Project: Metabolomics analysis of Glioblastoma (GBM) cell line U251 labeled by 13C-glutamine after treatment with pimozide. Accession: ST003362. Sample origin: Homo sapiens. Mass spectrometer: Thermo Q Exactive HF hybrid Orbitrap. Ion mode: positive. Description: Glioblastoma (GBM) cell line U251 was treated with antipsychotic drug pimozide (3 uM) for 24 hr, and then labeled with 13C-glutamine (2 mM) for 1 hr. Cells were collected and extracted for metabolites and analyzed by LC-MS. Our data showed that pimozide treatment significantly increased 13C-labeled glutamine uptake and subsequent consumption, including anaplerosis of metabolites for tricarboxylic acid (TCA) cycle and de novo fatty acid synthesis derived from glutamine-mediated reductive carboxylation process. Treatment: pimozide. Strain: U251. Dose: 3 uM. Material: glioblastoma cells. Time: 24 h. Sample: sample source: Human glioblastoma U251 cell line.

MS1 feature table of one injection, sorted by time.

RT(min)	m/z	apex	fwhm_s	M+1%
7.25	324.065	5.7e5	2	-
7.25	346.047	5.1e5	2	-
7.25	437.000	3.8e5	4	-
7.25	341.030	2.0e5	2	-
7.26	132.102	1.7e5	11	-
7.26	369.013	9.4e5	4	-
7.26	451.016	5.3e5	4	-
7.26	302.984	2.6e5	4	-
7.26	319.048	2.4e5	2	-
7.26	378.011	2.1e5	3	-
7.26	362.094	2.0e5	4	-
7.26	299.019	1.8e5	4	-
7.26	281.993	9.7e5	4	-
7.26	176.040	5.9e5	4	-
7.26	363.996	4.0e5	4	-
7.26	229.980	3.6e5	3	-
7.26	157.048	3.5e5	3	-
7.26	361.059	3.5e5	2	-
7.26	497.060	3.1e5	3	-
7.26	403.195	2.8e5	7	-
7.26	316.999	2.7e5	3	-
7.26	519.004	2.6e5	4	-
7.26	478.026	2.3e5	3	-
7.26	509.198	2.0e5	4	-
7.26	589.106	1.8e5	2	-
7.26	369.187	1.7e5	15	-
7.26	579.068	1.5e5	2	-
7.27	136.048	1.2e6	3	-
7.27	349.110	9.9e5	2	-
7.27	415.056	7.4e5	2	-
7.27	410.039	6.3e5	2	-
7.27	199.045	2.0e5	3	-
7.27	493.203	1.8e5	4	-
7.27	320.255	1.5e5	6	-
7.27	405.022	1.5e5	2	-
7.27	209.078	1.5e5	27	-
7.27	84.044	9.3e5	2	5
7.27	196.038	8.3e5	3	-
7.27	102.055	8.1e5	3	-
7.27	344.093	7.7e5	2	-
7.27	207.998	6.7e5	3	-
7.27	217.016	6.3e5	3	-
7.27	354.997	4.8e5	4	-
7.27	218.020	3.4e5	3	-
7.27	283.114	3.2e5	8	-
7.27	562.109	2.9e5	2	-
7.27	173.052	2.5e5	3	-
7.27	584.090	2.3e5	2	-
7.27	391.067	2.2e5	2	-
7.27	347.104	1.9e5	1	26
7.27	104.062	1.6e5	2	-
7.27	279.044	1.6e5	2	-
7.27	296.009	1.1e6	4	-
7.27	170.032	1.0e6	3	-
7.27	234.997	8.5e5	3	-
7.27	133.060	7.8e5	3	-
7.27	296.065	4.3e5	4	-
7.27	134.063	3.9e5	3	-
7.27	369.085	2.8e5	2	-
7.27	154.074	2.5e5	3	-
7.27	567.125	2.4e5	2	-
7.27	606.072	2.2e5	2	-
7.27	349.980	1.9e5	4	-
7.27	459.220	1.7e5	3	-
7.27	339.076	1.6e5	2	-
7.27	447.161	2.9e5	5	20
7.27	299.089	6.5e5	30	-
7.27	373.125	6.0e5	7	-
7.27	345.151	5.0e5	7	22
7.27	435.162	4.5e5	6	-
7.27	357.151	2.9e5	4	-
7.27	483.043	2.4e5	3	-
7.27	180.014	1.8e5	3	-
7.27	419.190	1.8e5	3	-
7.27	521.198	1.6e5	2	-
7.28	375.141	2.6e5	29	16
7.28	492.043	2.6e5	3	-
7.28	431.164	2.2e5	29	17
7.28	415.195	2.2e5	4	-
7.28	465.031	2.1e5	4	-
7.28	285.003	1.7e5	3	-
7.28	565.045	1.6e5	2	-
7.28	362.128	1.5e5	10	-
7.28	419.164	3.2e5	30	-
7.28	445.999	2.2e5	4	-
7.28	383.027	4.2e5	4	-
7.28	311.089	2.0e5	30	-
7.29	359.167	2.1e5	8	-
7.29	449.177	2.0e5	5	-
7.29	361.125	7.9e5	29	-
7.29	417.151	2.1e5	30	22
7.29	475.191	2.0e5	30	-
7.29	387.140	1.6e5	7	-
7.34	687.097	1.9e5	3	14
7.34	332.561	8.7e5	3	28
7.34	686.095	7.0e5	3	-
7.34	260.027	5.2e5	3	-
7.34	708.077	3.5e5	3	-
7.35	238.045	1.0e6	3	7
7.35	342.029	1.5e5	3	-
7.35	216.985	2.1e5	3	-
7.36	195.003	4.1e5	3	-
7.36	173.021	3.9e5	3	-
7.37	98.984	3.6e5	3	-
7.39	388.022	4.2e5	3	15
7.39	366.040	1.0e6	3	12
7.39	410.004	2.0e5	3	-
7.39	360.032	1.6e5	3	-
7.40	304.065	1.8e5	3	-
7.41	253.008	2.2e5	3	-
7.42	296.024	3.4e5	4	-
7.43	204.004	2.8e5	3	-
7.43	182.022	8.3e5	3	-
7.43	310.040	3.0e5	3	-
7.43	401.154	3.0e5	33	21
7.43	244.011	2.5e5	3	-
7.43	288.058	2.2e5	3	-
7.43	146.981	1.5e5	6	-
7.43	178.008	1.2e6	3	-
7.43	274.042	4.1e5	4	-
7.43	357.130	4.1e5	31	-
7.43	199.990	3.7e5	3	-
7.43	181.018	3.3e5	3	-
7.43	343.114	2.9e5	33	-
7.44	137.055	8.2e5	3	-
7.44	218.186	4.8e5	21	-
7.44	91.049	1.9e5	3	-
7.44	116.034	1.6e5	3	-
7.44	88.039	2.0e5	3	-
7.50	204.154	1.8e5	4	-
7.51	156.042	1.5e5	23	-
7.51	133.080	2.7e5	18	-
7.51	225.132	1.9e5	6	-
7.51	277.103	1.7e5	3	-
7.52	280.092	3.2e5	4	14
7.52	170.032	9.9e5	3	4
7.52	259.978	3.3e5	3	-
7.52	277.989	3.2e5	4	-
7.52	345.976	1.6e5	3	-
7.53	136.048	1.2e6	3	-
7.53	217.018	2.9e5	3	-
7.53	235.029	2.5e5	3	-
7.53	164.930	2.0e5	4	-
7.53	214.047	4.9e5	3	-
7.53	296.066	1.8e5	4	-
7.53	467.042	1.8e5	2	-
7.53	445.060	5.3e5	2	15
7.53	249.999	8.3e5	3	7
7.53	194.032	2.8e5	4	-
7.53	338.009	1.6e5	3	-
7.54	423.078	7.0e5	2	-
7.54	253.970	4.9e5	3	-
7.54	256.007	4.2e5	3	-
7.54	359.991	1.7e5	3	-
7.54	323.994	1.6e5	3	-
7.54	114.066	6.8e5	12	-
7.54	219.063	2.8e5	4	-
7.54	152.022	2.3e5	6	-
7.54	231.988	2.7e5	3	-
7.54	187.191	1.5e5	27	-
7.55	355.115	1.7e5	31	-
7.56	369.249	6.1e5	7	-
7.57	179.128	4.4e5	6	-
7.57	185.630	2.1e5	7	-
7.58	185.128	9.8e5	7	-
7.58	301.104	3.9e5	31	-
7.58	327.120	2.6e5	33	-
7.58	357.249	2.3e5	6	-
7.58	359.146	1.6e5	29	-
7.58	243.157	3.8e5	5	26
7.61	269.078	1.6e5	27	-
7.64	287.089	1.0e6	31	-
7.64	283.019	1.7e5	4	-
7.65	357.055	1.9e5	3	-
7.65	335.073	6.7e5	3	11
7.66	168.989	1.8e5	3	-
7.67	345.130	6.8e5	33	-
7.67	625.113	4.4e5	3	22
7.67	652.051	4.3e5	3	20
7.67	204.086	3.5e5	3	-
7.67	225.052	1.8e5	28	-
7.67	283.094	2.7e5	32	-
7.68	205.081	2.3e5	4	-
7.71	299.121	4.9e5	3	13
7.72	282.156	2.2e5	3	-
7.74	164.930	6.6e5	9	-
7.74	180.904	1.9e5	9	-
7.75	191.066	4.4e5	3	6
7.75	249.071	3.1e5	3	-
7.75	132.077	8.0e5	5	7
7.75	273.037	1.9e5	4	-
7.75	262.907	7.2e5	4	-
7.75	278.880	2.1e5	4	-
7.76	240.925	8.5e5	3	-
7.76	158.922	5.5e5	5	-
7.76	69.045	2.7e5	140	-
7.76	98.984	1.0e6	3	-
7.76	338.901	3.0e5	3	-
7.76	144.982	2.7e5	25	-
7.76	360.883	2.0e5	3	-
